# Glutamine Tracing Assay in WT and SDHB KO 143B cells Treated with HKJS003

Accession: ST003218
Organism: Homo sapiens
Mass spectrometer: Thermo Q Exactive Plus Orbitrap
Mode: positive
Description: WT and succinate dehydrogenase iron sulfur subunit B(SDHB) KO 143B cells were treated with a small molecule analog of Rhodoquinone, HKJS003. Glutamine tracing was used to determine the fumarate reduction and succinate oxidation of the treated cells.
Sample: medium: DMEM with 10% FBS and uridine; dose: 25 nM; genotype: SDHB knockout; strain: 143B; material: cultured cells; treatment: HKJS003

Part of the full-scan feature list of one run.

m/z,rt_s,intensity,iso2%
94.046,904,4.1e4,-
255.232,904,3.9e4,-
127.123,904,3.2e4,-
133.080,904,3.0e4,-
340.268,904,2.9e4,-
209.165,904,2.0e4,-
289.274,905,3.8e4,-
88.074,905,3.1e4,-
285.200,905,3.0e4,-
145.142,905,2.5e4,-
198.124,905,2.4e4,-
104.107,907,1.8e5,-
165.071,907,3.1e4,-
72.045,907,3.0e4,-
226.937,907,2.6e4,-
294.228,907,2.4e4,-
214.180,908,4.0e4,-
383.218,910,3.2e4,-
311.295,910,2.8e4,-
482.405,910,2.7e4,-
178.159,910,2.6e4,-
134.060,910,2.6e4,-
74.061,911,4.4e5,-
108.057,911,3.1e4,-
109.065,911,2.8e4,-
167.013,911,2.5e4,-
133.105,913,3.1e4,-
197.117,913,3.0e4,-
118.092,913,2.4e4,-
167.118,914,3.4e4,-
125.096,914,2.9e4,-
103.051,914,2.6e4,-
137.984,914,2.2e4,-
239.200,915,3.3e4,-
226.905,915,3.1e4,-
166.098,915,2.9e4,-
214.099,917,3.8e4,-
130.155,918,4.0e4,-
610.185,918,3.3e4,-
96.056,918,2.7e4,-
